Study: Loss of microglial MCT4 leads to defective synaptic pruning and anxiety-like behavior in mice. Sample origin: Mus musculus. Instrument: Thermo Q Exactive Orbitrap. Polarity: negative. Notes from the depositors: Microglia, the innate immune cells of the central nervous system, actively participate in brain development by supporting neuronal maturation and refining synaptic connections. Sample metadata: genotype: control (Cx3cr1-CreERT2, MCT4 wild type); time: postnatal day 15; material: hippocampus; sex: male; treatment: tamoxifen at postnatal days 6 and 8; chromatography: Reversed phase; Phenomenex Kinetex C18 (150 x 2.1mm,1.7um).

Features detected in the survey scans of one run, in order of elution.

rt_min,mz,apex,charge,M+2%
2.60,250.084,4.0e3,-,-
2.60,116.024,7.8e4,-,-
2.60,118.003,7.3e4,-,-
2.60,117.019,5.5e4,-,-
2.60,155.035,3.9e4,-,-
2.60,133.014,3.7e4,-,-
2.60,132.019,3.6e4,-,-
2.60,144.019,3.4e4,-,-
2.60,102.008,2.8e4,-,-
2.60,133.998,1.8e4,-,-
2.60,167.035,1.2e4,-,-
2.60,121.003,1.2e4,-,-
2.60,140.024,1.2e4,-,-
2.60,166.015,1.0e4,-,-
2.60,79.016,8.6e3,-,-
2.60,128.024,8.3e3,-,-
2.60,224.094,5.4e3,-,-
2.60,129.044,4.8e3,-,-
2.60,208.062,4.7e3,-,-
2.60,158.054,4.4e3,-,-
2.61,525.281,1.7e4,-,-
2.61,289.129,3.5e3,-,-
2.62,528.273,2.4e4,1,-
2.62,361.278,2.3e4,-,-
2.63,239.059,4.5e4,-,-
2.63,223.028,1.6e4,-,-
2.64,347.262,5.9e3,-,-
2.64,85.028,5.3e3,-,-
2.64,369.267,4.6e3,-,-
2.64,83.049,3.7e3,-,-
2.65,519.390,1.1e5,1,-
2.65,764.523,6.8e4,1,-
2.65,524.277,5.9e4,-,-
2.65,135.893,5.7e4,-,-
2.65,121.028,4.2e4,-,-
2.65,365.247,4.1e4,-,-
2.65,387.293,4.0e4,1,-
2.65,762.507,3.7e4,-,-
2.65,788.523,3.6e4,-,-
2.65,533.351,3.4e4,1,-
2.65,180.033,3.0e4,-,-
2.65,536.380,2.8e4,1,-
2.65,403.324,2.6e4,-,-
2.65,449.294,2.4e4,-,-
2.65,132.899,2.4e4,-,-
2.65,311.295,2.2e4,-,-
2.65,97.328,2.2e4,-,-
2.65,137.890,2.1e4,-,-
2.65,441.262,2.1e4,-,-
2.65,588.341,1.8e4,-,-
2.65,390.291,1.7e4,-,-
2.65,465.306,1.7e4,-,-
2.65,739.511,1.5e4,-,-
2.65,579.357,1.1e4,-,-
2.65,255.087,9.1e3,-,-
2.65,818.591,8.9e3,-,-
2.65,590.338,8.1e3,-,-
2.65,611.329,8.0e3,-,-
2.65,618.484,7.9e3,-,-
2.65,614.357,7.7e3,-,-
2.65,530.301,7.6e3,-,-
2.65,451.324,7.6e3,-,-
2.65,569.328,7.6e3,-,-
2.65,161.912,6.9e3,-,-
2.65,525.200,6.9e3,-,-
2.65,331.140,6.6e3,-,-
2.65,99.044,6.2e3,-,-
2.65,241.084,6.1e3,-,-
2.65,234.975,6.1e3,-,-
2.65,157.086,6.1e3,-,-
2.65,199.097,5.9e3,-,-
2.65,271.119,5.9e3,-,-
2.65,199.061,5.8e3,-,-
2.65,88.002,5.4e3,-,-
2.65,595.374,5.0e3,-,-
2.65,355.264,5.4e4,-,-
2.65,611.383,1.5e4,-,-
2.65,810.506,1.1e4,1,-
2.65,365.163,7.9e3,-,-
2.65,749.531,7.7e3,1,-
2.65,597.367,5.6e3,-,-
2.66,337.311,8.7e3,-,-
2.66,219.175,3.7e3,-,-
2.67,93.019,1.1e4,-,-
2.67,82.016,8.5e3,-,-
2.67,105.032,6.6e3,-,-
2.67,96.019,6.3e3,-,-
2.69,121.022,3.9e3,-,-
2.70,289.129,4.5e3,-,-
2.71,635.543,5.5e4,1,-
2.71,365.247,3.7e4,-,-
2.71,571.512,3.7e4,-,-
2.71,375.274,2.1e4,-,-
2.71,390.291,1.5e4,-,-
2.71,539.325,6.4e3,-,-
2.71,227.092,6.0e3,-,-
2.71,160.934,4.9e3,-,-
2.72,100.002,6.1e3,-,-
2.72,199.037,6.0e3,-,-
2.72,237.098,4.4e3,-,-
2.74,797.533,1.6e4,-,-
2.74,125.899,1.3e4,-,-
2.74,423.270,1.1e4,-,-
2.74,536.406,7.9e3,-,-
2.74,882.527,7.4e3,-,-
2.74,229.108,6.8e3,-,-
2.74,266.116,6.6e3,-,-
2.74,347.262,6.1e3,-,-
2.74,187.097,6.0e3,-,-
2.74,156.000,5.3e3,-,-
2.74,127.075,5.2e3,-,-
2.74,315.145,5.1e3,-,-
2.74,243.099,4.6e3,-,-
2.74,166.015,8.6e3,-,-
2.74,160.014,7.7e3,-,-
2.74,834.528,7.3e3,-,-
2.74,125.059,6.0e3,-,-
2.74,169.086,5.4e3,-,-
2.74,208.062,5.0e3,-,-
2.74,223.118,4.5e3,-,-
2.75,267.233,9.3e4,1,-
2.75,389.283,5.6e4,-,-
2.75,389.288,4.7e4,-,-
2.75,121.028,4.2e4,-,-
2.75,415.306,2.0e4,-,-
2.75,392.319,1.2e4,-,-
2.75,115.002,8.0e3,-,-
2.75,389.267,8.0e3,-,-
2.75,172.957,6.1e3,-,-
2.75,481.301,6.0e3,-,-
2.75,97.064,5.8e3,-,-
2.75,390.277,5.6e3,-,-
2.75,116.971,5.5e3,-,-
2.75,78.917,5.5e3,-,-
2.75,313.165,5.1e3,-,-
2.75,404.328,5.0e3,-,-
2.75,115.075,5.0e3,-,-
2.75,85.028,4.8e3,-,-
2.75,83.049,3.8e3,-,-
2.76,473.384,5.6e4,-,-
2.76,641.570,1.2e4,-,-
2.76,116.932,1.1e4,-,-
2.76,116.924,9.3e3,-,-
2.76,87.007,8.1e3,-,-
2.76,213.076,6.1e3,-,-
2.76,701.539,5.9e3,-,-
2.76,466.309,5.4e3,-,-
2.76,704.568,4.9e3,-,-
2.76,786.506,4.1e3,-,-
2.77,101.023,7.8e3,-,-
2.78,547.421,9.0e3,-,-
2.78,112.014,5.3e3,-,-
2.78,156.997,4.0e3,-,-
2.79,500.278,4.7e4,1,-
2.79,91.012,6.3e3,-,-
2.79,661.559,5.3e4,-,-
2.79,367.242,3.3e4,-,-
2.79,136.990,6.1e3,-,-
2.79,241.072,5.8e3,-,-
2.79,590.338,5.5e3,-,-
2.79,219.175,4.5e3,-,-
2.80,285.083,8.0e3,-,-
2.80,391.286,6.5e3,-,-
2.80,222.120,5.4e3,-,-
2.80,239.092,5.2e3,-,-
2.80,125.023,4.9e3,-,-
2.81,110.974,4.9e3,-,-
2.81,487.379,3.9e3,-,-
2.84,160.070,6.2e3,-,-
2.84,191.093,5.0e3,-,-
2.84,131.060,4.4e3,-,-
2.86,237.098,6.0e3,-,-
2.86,80.915,5.5e3,-,-
2.86,85.172,4.6e3,-,-
2.87,116.923,1.0e4,-,-
2.87,92.926,8.3e3,-,-
2.87,241.108,6.3e3,-,-
2.87,156.990,5.5e3,-,-
2.87,74.023,5.4e3,-,-
2.87,127.896,5.2e3,-,-
2.87,580.360,4.9e3,-,-
2.87,375.261,3.7e3,-,-
2.88,121.028,3.6e4,-,-
2.88,773.532,3.1e4,-,-
2.88,125.899,1.1e4,-,-
2.88,226.996,5.1e3,-,-
2.89,746.513,8.7e4,1,-
2.89,357.280,7.3e4,-,-
2.89,132.899,1.5e4,-,-
2.89,537.382,1.3e4,-,-
2.89,229.084,8.1e3,-,-
2.89,151.061,6.8e3,-,-
2.89,266.116,6.8e3,-,-
2.89,114.018,6.4e3,-,-
2.89,224.093,6.0e3,-,-
2.89,425.185,5.8e3,-,-
2.89,160.934,5.3e3,-,-
2.89,122.071,4.9e3,-,-
2.90,251.105,5.5e3,-,-
2.91,511.472,1.0e5,-,-
2.91,729.625,3.4e4,1,-
2.91,561.437,1.4e4,-,-
2.91,495.317,9.9e3,-,-
2.91,417.340,8.8e4,1,-
2.91,301.238,7.1e4,1,-
2.91,102.008,6.5e4,-,-
2.91,89.013,5.7e4,-,-
2.91,109.003,3.6e4,-,-
2.91,93.019,2.5e4,-,-
2.91,315.254,2.2e4,-,-
2.91,200.057,2.2e4,-,-
2.91,291.209,2.1e4,-,-
2.91,160.025,2.1e4,-,-
2.91,98.011,2.0e4,-,-
2.91,79.016,1.8e4,-,-
2.91,109.998,1.3e4,-,-
2.91,77.013,8.9e3,-,-
2.91,191.056,8.4e3,-,-
2.91,393.296,7.5e3,-,-
2.91,214.036,6.5e3,-,-
2.91,115.029,6.5e3,-,-
2.91,187.081,6.1e3,-,-
2.92,155.035,1.1e5,-,-
2.92,65.013,9.6e4,-,-
2.92,143.035,9.2e4,-,-
2.92,104.024,9.1e4,-,-
2.92,132.019,9.0e4,-,-
2.92,170.046,8.1e4,-,-
2.92,69.008,8.1e4,-,-
2.92,133.014,8.0e4,-,-
2.92,145.014,7.8e4,-,-
2.92,107.024,7.5e4,-,-
2.92,119.024,7.3e4,-,-
2.92,94.003,7.3e4,-,-
2.92,144.019,7.0e4,-,-
2.92,158.046,6.8e4,-,-
2.92,146.035,6.6e4,-,-
2.92,156.030,6.4e4,-,-
2.92,80.000,6.4e4,-,-
2.92,161.046,6.1e4,-,-
2.92,142.015,6.1e4,-,-
2.92,97.003,5.7e4,-,-
2.92,103.016,5.7e4,-,-
2.92,95.023,5.3e4,-,-
2.92,182.046,5.0e4,-,-
2.92,149.046,5.0e4,-,-
2.92,107.011,5.0e4,-,-
2.92,128.011,4.7e4,-,-
2.92,171.030,4.7e4,-,-
2.92,65.997,4.6e4,-,-
2.92,130.027,4.5e4,-,-
2.92,142.040,4.4e4,-,-
2.92,168.030,4.4e4,-,-
2.92,133.998,4.4e4,-,-
2.92,174.041,4.0e4,-,-
2.92,196.062,3.9e4,-,-
2.92,169.051,3.8e4,-,-
2.92,186.041,3.8e4,-,-
2.92,158.035,3.8e4,-,-
2.92,123.030,3.6e4,-,-
2.92,167.035,3.5e4,-,-
2.92,121.014,3.5e4,-,-
2.92,136.014,3.5e4,-,-
2.92,123.018,3.3e4,-,-
2.92,138.029,3.3e4,-,-
2.92,157.014,3.3e4,-,-
2.92,131.011,3.3e4,-,-
2.92,98.023,3.3e4,-,-
2.92,121.998,3.3e4,-,-
2.92,183.067,3.1e4,-,-
2.92,172.025,3.1e4,-,-
2.92,148.014,3.1e4,-,-
2.92,163.025,3.1e4,-,-
2.92,132.030,3.1e4,-,-
2.92,184.025,3.1e4,-,-
2.92,111.018,3.0e4,-,-
2.92,183.030,3.0e4,-,-
2.92,144.043,3.0e4,-,-
2.92,140.024,2.9e4,-,-
2.92,150.030,2.8e4,-,-
2.92,188.057,2.8e4,-,-
2.92,198.041,2.8e4,-,-
2.92,79.029,2.6e4,-,-
2.92,96.008,2.6e4,-,-
2.92,211.073,2.6e4,-,-
2.92,154.027,2.5e4,-,-
2.92,144.030,2.5e4,-,-
2.92,135.019,2.5e4,-,-
2.92,197.057,2.5e4,-,-
2.92,166.015,2.5e4,-,-
2.92,209.057,2.4e4,-,-
2.92,185.046,2.4e4,-,-
2.92,160.014,2.2e4,-,-
2.92,213.052,2.2e4,-,-
2.92,175.025,2.2e4,-,-
2.92,185.057,2.2e4,-,-
2.92,162.030,2.2e4,-,-
2.92,158.010,2.1e4,-,-
2.92,169.014,2.1e4,-,-
2.92,132.006,2.1e4,-,-
2.92,195.041,2.1e4,-,-
2.92,194.046,2.1e4,-,-
2.92,212.057,2.0e4,-,-
2.92,181.051,2.0e4,-,-
2.92,183.041,1.8e4,-,-
2.92,165.040,1.8e4,-,-
2.92,121.003,1.8e4,-,-
2.92,129.032,1.8e4,-,-
2.92,155.022,1.8e4,-,-
2.92,128.024,1.7e4,-,-
2.92,145.027,1.7e4,-,-
2.92,149.009,1.7e4,-,-
2.92,161.009,1.6e4,-,-
2.92,207.042,1.5e4,-,-
2.92,104.011,1.5e4,-,-
2.92,146.022,1.5e4,-,-
2.92,199.037,1.5e4,-,-
2.92,208.062,1.3e4,-,-
2.92,210.041,1.3e4,-,-
2.92,169.038,1.3e4,-,-
2.92,165.019,1.3e4,-,-
2.92,197.046,1.3e4,-,-
2.92,174.030,1.3e4,-,-
2.92,183.054,1.3e4,-,-
2.92,105.032,1.2e4,-,-
2.92,154.040,1.2e4,-,-
2.92,225.052,1.2e4,-,-
2.92,125.034,1.2e4,-,-
2.92,148.025,1.1e4,-,-
2.92,85.003,1.1e4,-,-
2.92,201.041,1.1e4,-,-
2.92,100.002,1.1e4,-,-
2.92,223.037,1.1e4,-,-
2.92,152.045,1.1e4,-,-
2.92,133.027,1.1e4,-,-
2.92,105.008,1.0e4,-,-
2.92,193.026,1.0e4,-,-
2.92,235.073,1.0e4,-,-
2.92,169.026,9.9e3,-,-
2.92,211.037,9.8e3,-,-
2.92,237.053,9.8e3,-,-
2.92,188.020,9.7e3,-,-
2.92,206.046,9.6e3,-,-
2.92,172.050,9.5e3,-,-
2.92,160.038,9.1e3,-,-
2.92,224.057,9.0e3,-,-
2.92,236.069,9.0e3,-,-
2.92,145.998,8.7e3,-,-
2.92,172.070,8.6e3,-,-
2.92,201.052,8.4e3,-,-
2.92,72.991,8.3e3,-,-
2.92,192.031,8.3e3,-,-
2.92,156.019,8.3e3,-,-
2.92,222.053,8.3e3,-,-
2.92,187.025,8.0e3,-,-
2.92,126.029,7.8e3,-,-
2.92,215.056,7.1e3,-,-
2.92,173.057,6.9e3,-,-
2.92,215.068,6.3e3,-,-
2.92,174.066,6.3e3,-,-
2.93,537.488,1.3e4,-,-
2.93,73.028,6.4e3,-,-
2.93,239.068,5.2e3,-,-
2.94,250.084,6.7e3,-,-
2.94,563.504,8.9e4,1,-
2.94,317.225,8.3e4,1,32
2.94,327.254,7.8e4,1,-
2.94,100.998,6.7e4,-,-
2.94,443.356,3.7e4,1,-
2.94,755.640,2.7e4,1,-
2.94,70.312,2.3e4,-,-
2.94,151.025,1.6e4,-,-
2.95,106.036,2.5e4,-,-
2.95,80.024,2.5e4,-,-
2.95,521.332,9.3e3,-,-
2.95,587.453,7.6e3,-,-
2.95,480.309,7.3e3,-,-
2.95,243.100,5.8e3,-,-
2.95,224.068,5.6e3,-,-
2.97,375.268,1.2e4,-,-
2.97,723.496,2.9e4,1,-
2.97,749.509,1.1e4,-,-
2.97,369.258,8.8e3,-,-
2.97,789.526,6.6e3,-,-
2.98,128.011,2.0e4,-,-
2.99,116.923,1.2e4,-,-
2.99,580.360,7.8e3,-,-
2.99,239.059,6.6e3,-,-
2.99,375.273,6.5e3,-,-
2.99,423.270,6.1e3,-,-
2.99,199.097,6.0e3,-,-
2.99,521.391,5.9e3,-,-
2.99,451.292,4.4e3,-,-
2.99,294.182,4.4e3,-,-
3.00,638.562,5.3e3,-,-
3.02,103.016,2.1e4,-,-
3.02,417.322,1.5e4,-,-
3.02,739.511,6.7e3,-,-
3.02,116.932,9.1e3,-,-
3.02,155.070,4.6e3,-,-
